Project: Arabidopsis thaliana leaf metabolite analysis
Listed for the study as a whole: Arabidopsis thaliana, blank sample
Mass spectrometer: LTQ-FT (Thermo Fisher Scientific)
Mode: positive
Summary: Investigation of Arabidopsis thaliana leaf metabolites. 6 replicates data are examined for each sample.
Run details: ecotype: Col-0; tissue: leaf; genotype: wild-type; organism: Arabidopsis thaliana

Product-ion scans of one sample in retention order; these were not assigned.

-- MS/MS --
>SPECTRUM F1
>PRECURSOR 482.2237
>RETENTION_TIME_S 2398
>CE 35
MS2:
	464.4224   145
	446.9818   623
	336.0070   656
	334.9814   10000
	318.0370   110
	316.9665   1515
	316.2929   389
	231.0822   748
	212.8710   382

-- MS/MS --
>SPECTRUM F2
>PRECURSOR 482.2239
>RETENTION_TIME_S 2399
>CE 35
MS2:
	464.7993   123
	446.9620   643
	335.9684   587
	334.9495   10000
	318.1168   109
	316.9637   1714
	316.3496   366
	230.9051   794
	212.9140   393

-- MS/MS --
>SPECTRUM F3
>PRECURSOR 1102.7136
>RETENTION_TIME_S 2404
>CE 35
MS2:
	1084.5498   1643
	1083.5571   2487
	1044.4075   1840
	1043.3427   3301
	988.5149   321
	893.4142   698
	892.2699   1465
	891.4021   483
	859.2386   450
	835.3673   268
	834.2740   441
	667.4208   458
	666.2896   4175
	665.2866   10000
	648.1910   1113
	647.2458   2181
	632.3589   652
	608.3148   356
	607.3566   854
	536.1506   441
	514.2439   320
	504.0822   305
	486.2310   1182
	485.2816   1327
	391.2073   307
	357.3121   230
	340.1856   234
	339.2843   641

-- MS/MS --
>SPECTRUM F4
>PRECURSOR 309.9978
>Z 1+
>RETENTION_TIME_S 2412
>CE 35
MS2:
	281.0695   1277
	279.9891   10000
	266.8856   458
	265.9251   6094
	246.2018   150
	245.0352   2576
	244.0063   9585
	238.0531   388
	223.0837   236
	216.0608   274
	209.2549   1197
	208.0693   1031
	203.1168   369
	201.9994   3345
	180.1673   431
	175.0741   934

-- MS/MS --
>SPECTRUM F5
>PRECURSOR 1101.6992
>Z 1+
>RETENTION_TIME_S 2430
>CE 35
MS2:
	1084.5549   1019
	1083.5833   2705
	1044.4299   637
	1043.4218   3618
	970.6071   270
	892.3865   1235
	891.6089   724
	859.5542   301
	834.5875   290
	746.2181   232
	745.3207   500
	666.2605   2717
	665.2615   10000
	648.3126   496
	647.2264   2474
	637.3688   291
	632.4115   461
	608.4030   223
	607.2448   990
	598.3485   322
	536.2664   254
	514.3123   228
	504.2896   475
	486.2241   878
	485.2455   1174
	372.2713   253
	357.3533   224
	339.2039   629

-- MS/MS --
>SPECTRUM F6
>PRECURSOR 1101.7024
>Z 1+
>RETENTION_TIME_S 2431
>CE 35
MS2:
	1084.5428   1536
	1083.5962   2296
	1082.9508   343
	1044.4950   659
	1043.4534   3467
	971.5643   235
	893.4537   206
	892.2957   1807
	891.3506   534
	875.2975   191
	859.3964   424
	834.3571   453
	745.4115   272
	666.3313   2769
	665.2626   10000
	648.2443   414
	647.2487   2278
	632.3606   500
	608.3593   173
	607.3275   774
	598.3002   199
	536.2090   470
	514.2402   289
	504.2192   298
	486.2661   858
	485.3301   1214
	391.2724   309
	339.2411   464

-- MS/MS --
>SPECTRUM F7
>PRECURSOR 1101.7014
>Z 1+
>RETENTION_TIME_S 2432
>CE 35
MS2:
	1084.5894   784
	1083.5110   2463
	1081.3478   184
	1044.4816   964
	1043.4072   3921
	988.2571   224
	971.2766   345
	970.3448   185
	893.2527   294
	892.3990   1281
	891.3303   436
	859.4000   404
	834.3287   412
	745.3096   480
	666.2474   2467
	665.2655   10000
	648.3724   582
	647.2709   1772
	646.6580   184
	632.3268   312
	608.4476   197
	607.2548   936
	536.2493   244
	504.2687   432
	486.2556   1024
	485.3611   1460
	391.1893   254
	339.1675   656

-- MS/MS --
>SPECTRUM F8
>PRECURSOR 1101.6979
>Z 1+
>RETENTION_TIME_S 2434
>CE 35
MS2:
	1084.6150   1146
	1083.6337   2365
	1081.7161   290
	1044.5880   603
	1043.4459   3455
	988.3022   276
	970.4679   280
	893.4855   233
	892.3813   1608
	891.3174   397
	859.4655   417
	834.1913   460
	745.3181   446
	666.2401   2974
	665.2560   10000
	648.3489   815
	647.2761   2170
	632.3920   556
	607.2592   1069
	598.2847   303
	536.1809   350
	514.2359   318
	504.3265   489
	486.2021   1134
	485.2495   1664
	391.1976   274
	357.0837   257
	339.1962   662

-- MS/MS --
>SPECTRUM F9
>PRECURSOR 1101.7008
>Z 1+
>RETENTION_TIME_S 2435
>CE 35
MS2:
	1084.6228   1414
	1083.5507   2473
	1073.7311   232
	1044.5281   889
	1043.4545   3135
	988.5316   399
	971.4685   191
	970.4777   343
	893.2776   306
	892.2826   1196
	891.4484   792
	859.4141   373
	834.4651   434
	745.3352   414
	666.2922   2551
	665.2609   10000
	648.3416   781
	647.2733   2190
	632.3253   373
	607.2258   832
	598.3245   197
	536.3384   300
	514.1875   189
	504.1670   323
	486.3197   1152
	485.2829   1332
	391.2628   215
	339.2158   487

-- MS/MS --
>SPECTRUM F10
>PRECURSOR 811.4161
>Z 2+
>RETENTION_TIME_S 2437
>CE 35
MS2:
	1222.6436   487
	1221.5471   493
	1166.4155   363
	1165.4659   735
	1164.5236   1309
	1066.4670   387
	1065.4319   572
	995.5012   206
	994.4379   431
	802.4912   242
	801.7274   1163
	793.8488   378
	793.1675   659
	789.4528   265
	788.5901   1151
	787.7858   825
	737.5367   1981
	736.5948   10000
	728.1511   352
	727.4176   198
	723.6438   302
	722.6033   849
	680.9882   1129
	680.0497   3721
	666.0616   784
	456.2324   245
	439.2168   251
	308.1530   237

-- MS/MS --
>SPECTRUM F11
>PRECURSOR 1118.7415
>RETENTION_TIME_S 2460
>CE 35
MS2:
	1101.4734   10000
	1100.5048   2379
	1099.7317   3286
	1099.0204   6299
	1097.9990   5044
	1093.5876   1997
	1092.6382   1641
	1091.3062   2330
	1084.7239   1531
	1081.5198   2286
	1080.4493   2068
	1071.9648   2400
	1070.8469   2050
	1059.8749   1379
	1058.7207   2744
	1012.2511   1582
	954.9827   3979
	954.0782   1973
	904.0372   1064
	895.2523   1102
	877.8571   1074
	877.0953   1111
	837.2183   2152
	830.9519   1066
	830.2455   1560
	829.6138   2461
	810.9869   3057
	665.4577   1732

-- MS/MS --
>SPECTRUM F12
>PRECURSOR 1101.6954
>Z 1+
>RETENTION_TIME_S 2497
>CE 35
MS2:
	1084.6423   1406
	1083.4950   2729
	1044.5392   1113
	1043.4227   4023
	988.5559   307
	970.6613   403
	893.3461   295
	892.3972   1426
	891.5499   635
	859.5155   587
	834.4871   546
	778.3849   239
	746.2655   291
	745.1824   397
	666.3000   2646
	665.3059   10000
	648.2799   737
	647.2785   2244
	632.3022   341
	608.3917   341
	607.2468   1055
	536.3377   260
	514.2439   269
	504.3555   360
	486.2107   927
	485.2216   1285
	391.2270   370
	339.3049   701

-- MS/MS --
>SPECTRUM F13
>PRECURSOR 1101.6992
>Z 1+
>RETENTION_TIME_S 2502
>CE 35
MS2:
	1084.6753   1134
	1083.6646   2318
	1082.9573   332
	1044.5039   637
	1043.3888   3438
	988.4202   356
	971.4905   198
	970.4642   194
	893.3757   232
	892.3771   931
	891.6698   614
	859.2728   479
	834.2699   474
	745.2734   389
	666.3840   2313
	665.2609   10000
	648.3116   727
	647.2549   1820
	632.3801   287
	608.2692   212
	607.3673   950
	598.3328   304
	536.2466   341
	514.2668   210
	504.2116   435
	486.2756   823
	485.2301   1339
	339.2342   621

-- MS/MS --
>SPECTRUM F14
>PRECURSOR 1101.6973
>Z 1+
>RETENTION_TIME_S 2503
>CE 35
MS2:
	1084.6401   1108
	1083.5143   2639
	1044.5101   822
	1043.3756   4048
	971.4213   271
	892.3029   1646
	891.3063   649
	875.4376   238
	874.4187   338
	859.5509   301
	834.3741   409
	745.2621   433
	666.4095   3337
	665.2158   10000
	648.3313   743
	647.2159   2512
	633.5223   268
	632.3302   409
	608.3031   296
	607.2260   1443
	598.3063   344
	536.3527   302
	504.2902   501
	486.1395   1185
	485.2857   1598
	391.2106   283
	357.2748   238
	339.1852   596

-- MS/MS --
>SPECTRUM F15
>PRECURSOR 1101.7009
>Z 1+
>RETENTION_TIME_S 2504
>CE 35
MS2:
	1084.5328   1084
	1083.5846   2401
	1044.4950   937
	1043.3865   3186
	989.5516   233
	988.4814   209
	970.4072   264
	893.3357   259
	892.3757   1311
	891.5750   486
	875.3926   284
	859.4478   394
	834.4232   448
	746.3696   235
	745.3933   354
	666.2682   2505
	665.3182   10000
	648.3410   649
	647.2581   2239
	632.1925   458
	607.2830   874
	598.3623   268
	536.4082   275
	514.1882   215
	504.3317   452
	486.2484   894
	485.3013   1229
	339.2697   463

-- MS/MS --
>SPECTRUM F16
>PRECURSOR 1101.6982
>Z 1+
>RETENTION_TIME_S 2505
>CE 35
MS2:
	1084.6705   1647
	1083.5060   2345
	1044.5653   834
	1043.3516   2932
	971.5027   198
	970.4385   273
	893.4778   327
	892.3591   1490
	891.4010   423
	859.4314   355
	834.2506   433
	746.3591   177
	745.2491   558
	666.3521   2174
	665.2644   10000
	648.2975   487
	647.2853   2450
	632.2876   383
	608.4495   240
	607.2563   974
	536.0657   388
	504.2466   354
	486.2487   712
	485.2275   1205
	391.3171   283
	372.2307   171
	357.2544   211
	339.2790   553

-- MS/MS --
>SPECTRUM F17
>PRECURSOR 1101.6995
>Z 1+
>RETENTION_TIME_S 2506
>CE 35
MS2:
	1084.6820   964
	1083.5729   2246
	1073.5320   339
	1044.5381   836
	1043.4987   3975
	988.5175   209
	893.3978   203
	892.4579   1344
	891.4486   517
	875.4688   277
	859.2893   392
	834.3115   438
	666.2944   2583
	665.2672   10000
	648.3978   381
	647.3258   2070
	632.3162   335
	607.3409   771
	598.4904   229
	536.2325   337
	514.1691   276
	504.2745   480
	486.2193   1152
	485.2212   1143
	391.3182   296
	372.3007   222
	357.1764   322
	339.2466   548

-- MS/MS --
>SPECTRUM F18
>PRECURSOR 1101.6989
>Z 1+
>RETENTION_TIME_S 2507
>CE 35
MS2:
	1084.6907   1302
	1083.5487   2576
	1082.9020   308
	1073.6511   228
	1044.4309   788
	1043.4210   3286
	988.5038   220
	893.3403   228
	892.3236   1278
	891.3964   658
	859.0721   192
	834.2047   471
	745.4547   240
	666.2855   2491
	665.2543   10000
	648.3569   630
	647.1877   1888
	632.1663   420
	607.4230   659
	598.3031   303
	536.1182   316
	514.2794   332
	504.2578   534
	486.2649   1068
	485.2182   1036
	372.2085   220
	357.1549   227
	339.0933   549

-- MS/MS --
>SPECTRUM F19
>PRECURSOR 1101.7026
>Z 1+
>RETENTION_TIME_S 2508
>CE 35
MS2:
	1084.7272   1152
	1083.5768   2573
	1044.4307   533
	1043.4430   3652
	988.4894   355
	971.4114   227
	970.2728   261
	893.2573   200
	892.3690   1400
	891.3811   278
	873.9628   328
	859.3077   422
	834.3492   492
	745.2880   302
	666.3136   2410
	665.2172   10000
	648.4055   829
	647.2876   2240
	632.3823   298
	608.1842   221
	607.2723   980
	598.6344   299
	514.3015   335
	504.2433   355
	486.2037   930
	485.2951   953
	391.2596   201
	339.1304   542

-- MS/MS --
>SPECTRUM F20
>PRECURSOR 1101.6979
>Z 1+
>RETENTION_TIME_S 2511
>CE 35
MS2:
	1085.6639   318
	1084.5243   1432
	1083.5669   1971
	1044.4237   2112
	1043.4110   2881
	893.3369   569
	892.2566   1229
	891.4432   562
	859.3264   435
	835.4586   279
	834.4379   320
	746.4178   295
	745.2755   355
	667.3087   427
	666.2930   3689
	665.2753   10000
	648.3654   602
	647.3489   1752
	633.4114   309
	632.2850   516
	608.2637   329
	607.2278   909
	536.1841   417
	504.2158   328
	486.3380   925
	485.2328   931
	391.3710   360
	339.1748   443

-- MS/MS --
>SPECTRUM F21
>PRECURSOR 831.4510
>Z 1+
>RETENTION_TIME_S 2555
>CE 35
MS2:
	820.8534   114
	814.4158   137
	813.3341   266
	762.3402   173
	761.3202   603
	744.3236   177
	669.4515   228
	651.3062   102
	577.4053   133
	568.2206   934
	567.2478   4429
	506.1937   2216
	505.2261   10000
	497.2715   229
	349.2645   366

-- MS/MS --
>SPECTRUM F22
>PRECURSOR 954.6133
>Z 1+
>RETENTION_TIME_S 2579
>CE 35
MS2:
	937.3068   108
	935.4955   114
	934.6078   119
	774.8608   123
	757.2616   567
	739.3693   160
	613.4547   10000
	595.3929   1486
	543.3866   221
	539.5618   192
	521.5951   165
	517.3828   121
	503.4488   218
	489.3997   156
	475.4894   101
	337.2980   240
	335.2446   623
	333.2582   135

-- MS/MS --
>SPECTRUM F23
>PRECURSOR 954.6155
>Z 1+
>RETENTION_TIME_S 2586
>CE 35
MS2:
	934.4185   118
	757.2790   589
	613.4076   10000
	595.4149   1488
	543.4509   151
	539.3381   147
	531.5228   114
	529.3041   144
	521.4260   184
	503.4279   187
	489.3862   153
	337.3007   222
	335.2692   434
	333.2684   180

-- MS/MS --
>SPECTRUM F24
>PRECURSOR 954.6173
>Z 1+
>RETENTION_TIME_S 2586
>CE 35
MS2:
	935.2931   128
	774.9264   158
	757.3281   661
	739.4435   178
	613.3839   10000
	595.3990   1470
	543.4528   159
	539.4827   261
	529.2659   102
	521.4261   178
	517.4963   155
	503.3151   205
	489.4488   140
	337.3191   167
	335.3284   459
	333.3254   130

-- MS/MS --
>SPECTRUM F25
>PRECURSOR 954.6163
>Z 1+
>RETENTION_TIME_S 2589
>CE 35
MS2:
	936.4680   116
	935.2889   107
	934.3174   112
	775.3473   115
	757.3179   577
	739.6071   144
	613.4503   10000
	595.5259   1586
	543.3474   195
	539.4473   239
	529.4708   136
	521.3727   286
	503.4800   193
	489.3308   113
	337.2986   259
	335.2975   542
	333.2703   115

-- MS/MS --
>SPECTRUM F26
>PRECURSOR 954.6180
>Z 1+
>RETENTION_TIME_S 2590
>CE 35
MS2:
	935.2166   136
	774.9716   104
	757.4357   629
	613.4655   10000
	595.3403   1416
	577.4467   101
	543.3961   122
	539.4086   246
	531.3911   115
	529.3057   134
	521.4780   186
	517.3273   109
	503.3416   275
	479.3159   108
	337.0885   179
	335.3126   505
	333.3192   175

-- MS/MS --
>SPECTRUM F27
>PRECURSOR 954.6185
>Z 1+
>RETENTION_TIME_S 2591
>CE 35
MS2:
	934.6044   140
	775.0349   164
	757.2932   604
	739.3929   154
	613.3779   10000
	595.4998   1448
	543.5222   129
	539.5996   138
	531.3992   114
	521.3578   249
	517.2771   113
	503.5009   140
	489.4141   135
	337.3763   250
	335.3531   573
	333.2212   219

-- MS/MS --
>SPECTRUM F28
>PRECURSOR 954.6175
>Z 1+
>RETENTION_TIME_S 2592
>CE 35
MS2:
	934.4983   136
	757.4893   475
	756.8759   172
	739.3243   128
	613.4113   10000
	595.4635   1354
	543.3823   151
	539.4462   170
	529.3125   105
	521.5020   235
	517.3018   118
	503.3226   230
	489.2511   149
	337.4060   206
	335.2733   520
	333.3524   197

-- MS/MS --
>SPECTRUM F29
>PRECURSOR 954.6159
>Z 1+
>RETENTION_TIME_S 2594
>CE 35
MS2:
	935.5027   150
	934.5850   100
	757.3625   704
	739.5258   108
	613.4199   10000
	595.5530   1431
	543.4784   202
	539.3962   142
	521.4921   200
	503.3987   238
	489.3514   110
	337.4084   258
	335.2954   467
	333.3484   122

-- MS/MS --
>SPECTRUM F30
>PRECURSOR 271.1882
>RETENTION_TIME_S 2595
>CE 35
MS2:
	244.2226   717
	243.1553   553
	242.0113   10000
	229.9606   1223
	229.2520   1050
	226.1374   738
	212.1791   1360
	207.1398   668
	205.9941   1147
	203.8494   2524
	203.1024   504
	183.0444   1266
	169.0222   1030
	163.1491   472
	127.0331   643
	109.0463   282

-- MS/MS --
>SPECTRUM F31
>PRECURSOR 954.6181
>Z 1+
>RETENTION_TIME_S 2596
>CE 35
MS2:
	935.3735   107
	775.2245   123
	757.3469   549
	613.4155   10000
	595.5299   1414
	543.5104   186
	539.5468   188
	529.5306   115
	521.3420   254
	517.4416   116
	503.4676   252
	489.4656   141
	337.4012   241
	335.2648   438
	333.3378   149

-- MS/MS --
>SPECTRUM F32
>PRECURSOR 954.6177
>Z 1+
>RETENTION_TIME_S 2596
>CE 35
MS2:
	757.3080   648
	739.1068   130
	613.4441   10000
	595.4848   1600
	543.4509   184
	539.4880   164
	529.3395   103
	521.5253   169
	517.4296   159
	503.4357   241
	475.2754   103
	337.3629   283
	335.1725   558
	333.3864   171

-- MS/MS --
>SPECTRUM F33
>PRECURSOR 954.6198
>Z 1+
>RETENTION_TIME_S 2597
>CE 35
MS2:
	935.4659   131
	775.1051   149
	757.4320   556
	721.5206   105
	613.3926   10000
	595.4665   1469
	543.4902   192
	539.5134   190
	531.3772   111
	529.4934   144
	521.4285   181
	517.4070   129
	503.4081   254
	489.5587   117
	337.3264   220
	335.3123   515
	333.2582   174

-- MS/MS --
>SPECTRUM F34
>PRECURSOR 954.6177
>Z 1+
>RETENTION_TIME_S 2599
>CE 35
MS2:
	935.4148   203
	934.5486   123
	775.2833   145
	757.2740   659
	739.4537   171
	613.5031   10000
	595.4478   1472
	543.4960   138
	539.5276   174
	531.3890   121
	529.2686   145
	521.3380   335
	503.4534   287
	489.3911   221
	337.3063   213
	335.3539   501
	333.3693   201

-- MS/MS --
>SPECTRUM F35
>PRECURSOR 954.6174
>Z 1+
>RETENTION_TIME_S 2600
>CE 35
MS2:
	935.5710   124
	934.5679   113
	775.4811   134
	757.4132   609
	739.3754   222
	613.4095   10000
	595.4526   1421
	557.4832   105
	543.4592   176
	539.3727   184
	529.4675   132
	521.3409   289
	517.3938   111
	503.3352   147
	497.4460   126
	475.2592   118
	337.3030   165
	335.2802   606
	333.2805   176

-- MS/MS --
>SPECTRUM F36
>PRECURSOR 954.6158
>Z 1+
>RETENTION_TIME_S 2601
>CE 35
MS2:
	935.3856   113
	757.2520   764
	739.4403   160
	721.4684   125
	613.4223   10000
	595.5498   1276
	594.9255   171
	543.5078   124
	539.5474   158
	529.3295   126
	521.4949   252
	517.3081   142
	503.3911   204
	489.4586   163
	337.2646   295
	335.2244   485
	333.1948   132

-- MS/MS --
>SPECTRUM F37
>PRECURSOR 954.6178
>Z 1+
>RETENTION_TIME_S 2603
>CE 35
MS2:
	935.3900   114
	934.4137   147
	775.1274   195
	757.2279   616
	739.3170   177
	721.4434   124
	613.4259   10000
	595.5177   1324
	594.9002   116
	557.5812   105
	543.5063   140
	521.3740   312
	503.4443   192
	497.2895   113
	489.4553   142
	405.2673   120
	337.2964   213
	335.3633   463
	333.3451   197

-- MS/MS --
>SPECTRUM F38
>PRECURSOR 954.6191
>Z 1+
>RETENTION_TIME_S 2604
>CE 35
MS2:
	935.2893   106
	757.3031   718
	739.4941   178
	613.4167   10000
	595.4219   1604
	543.3171   150
	531.3549   120
	529.3131   113
	521.5662   176
	517.3482   125
	503.4368   180
	489.3708   114
	405.2030   108
	337.2182   272
	335.2617   503
	333.2674   226

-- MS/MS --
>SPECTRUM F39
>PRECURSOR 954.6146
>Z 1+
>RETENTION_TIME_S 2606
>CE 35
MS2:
	775.2870   108
	757.2767   584
	739.5402   120
	613.4431   10000
	595.4117   1323
	543.4982   251
	539.3406   232
	521.5504   218
	503.3984   257
	489.2899   116
	475.3186   107
	337.3348   190
	335.3253   500
	333.2245   201

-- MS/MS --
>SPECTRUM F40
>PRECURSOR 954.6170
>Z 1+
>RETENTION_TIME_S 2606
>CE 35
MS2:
	757.2677   497
	739.4355   130
	613.4283   10000
	595.5658   1443
	543.5165   146
	539.4979   163
	521.4804   184
	503.4102   185
	489.3828   199
	337.3584   218
	335.2539   429
	333.3665   135

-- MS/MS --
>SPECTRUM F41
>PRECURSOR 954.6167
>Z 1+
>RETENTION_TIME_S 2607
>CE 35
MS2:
	935.4503   128
	757.4507   640
	756.7992   140
	739.3422   117
	613.4402   10000
	595.4408   1533
	543.2770   136
	539.3397   178
	529.3455   135
	521.4995   207
	517.3637   114
	503.3878   168
	489.3099   123
	475.3804   104
	337.3091   218
	335.2598   532
	333.3203   240

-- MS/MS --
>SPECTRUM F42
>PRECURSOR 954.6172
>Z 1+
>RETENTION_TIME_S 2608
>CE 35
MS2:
	775.2794   101
	757.2371   623
	739.3121   136
	613.4036   10000
	595.4968   1541
	543.4973   181
	539.4017   189
	531.4254   114
	529.3412   128
	521.3862   220
	503.3640   260
	489.3709   177
	337.3384   203
	335.3576   542
	333.2803   220

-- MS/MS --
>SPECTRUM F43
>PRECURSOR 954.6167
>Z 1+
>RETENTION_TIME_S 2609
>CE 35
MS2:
	893.4122   104
	775.3123   133
	757.4958   559
	739.3198   143
	613.4208   10000
	595.5293   1589
	571.3489   113
	543.5151   183
	539.4160   189
	529.3934   107
	521.4113   190
	517.3989   110
	503.3562   239
	489.3477   172
	335.3729   491
	333.2217   198

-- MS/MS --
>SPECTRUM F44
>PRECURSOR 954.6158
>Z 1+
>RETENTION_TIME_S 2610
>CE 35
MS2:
	775.2634   122
	757.3170   591
	739.5041   179
	613.4185   10000
	595.4464   1339
	577.5256   116
	543.4839   134
	539.3724   165
	529.3134   113
	521.4694   218
	517.5046   179
	503.4433   210
	489.3400   142
	337.3522   256
	335.3283   523
	333.2813   190

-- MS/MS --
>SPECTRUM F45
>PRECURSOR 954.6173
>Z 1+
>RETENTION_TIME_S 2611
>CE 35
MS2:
	934.6661   113
	757.2715   641
	739.3691   123
	721.3322   125
	613.4326   10000
	595.5056   1333
	543.3363   131
	539.4533   168
	529.3679   110
	521.4988   239
	503.4187   214
	489.3348   191
	337.2952   200
	335.3534   443
	333.3490   115

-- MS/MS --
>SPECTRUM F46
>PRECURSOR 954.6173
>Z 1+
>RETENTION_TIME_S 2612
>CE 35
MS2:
	935.3646   135
	757.2708   634
	739.2966   165
	613.4111   10000
	595.5087   1449
	543.4758   152
	539.5779   120
	531.4525   118
	529.4817   175
	521.3938   325
	503.5184   239
	489.4402   167
	337.3076   224
	335.2784   403
	333.2236   211

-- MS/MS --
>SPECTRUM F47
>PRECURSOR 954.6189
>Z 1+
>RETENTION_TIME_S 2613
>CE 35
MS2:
	935.4192   117
	775.0519   159
	757.2651   686
	739.4993   180
	613.4457   10000
	595.4185   1520
	543.4164   223
	539.5519   187
	521.5211   228
	503.4286   206
	489.2910   117
	337.3247   244
	335.3297   497
	333.3580   153

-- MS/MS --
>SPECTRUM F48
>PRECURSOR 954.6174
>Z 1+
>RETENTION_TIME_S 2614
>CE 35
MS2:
	935.3883   121
	757.4698   478
	739.5709   111
	613.4396   10000
	595.5049   1295
	543.4424   166
	539.4171   117
	529.4325   101
	521.4136   220
	503.3413   158
	497.2807   107
	489.4538   124
	337.2269   213
	335.2669   487
	333.2748   211

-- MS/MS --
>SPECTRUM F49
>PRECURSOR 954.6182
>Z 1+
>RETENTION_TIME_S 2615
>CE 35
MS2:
	935.4760   102
	934.5251   101
	775.3844   141
	757.4250   572
	756.8116   135
	739.3574   166
	613.4223   10000
	595.4718   1451
	543.4093   152
	539.4308   229
	521.4849   199
	503.4072   154
	489.4095   190
	337.3341   238
	335.3704   512
	333.3394   244

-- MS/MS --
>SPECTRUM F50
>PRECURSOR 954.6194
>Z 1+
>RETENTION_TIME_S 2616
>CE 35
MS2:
	935.4799   136
	757.3403   665
	739.3596   132
	613.3763   10000
	595.4601   1600
	543.3945   202
	539.4714   212
	521.4034   255
	503.4489   158
	497.2186   117
	489.4025   100
	337.3428   250
	335.3355   446
	333.2707   195

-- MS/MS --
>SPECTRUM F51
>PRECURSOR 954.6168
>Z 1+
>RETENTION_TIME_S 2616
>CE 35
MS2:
	775.3602   125
	757.4413   536
	756.8204   124
	739.1708   123
	721.5641   138
	613.4171   10000
	595.4528   1592
	543.5113   208
	539.4559   155
	521.3856   216
	503.4089   194
	489.4660   175
	337.1655   241
	335.3283   478
	333.3912   203
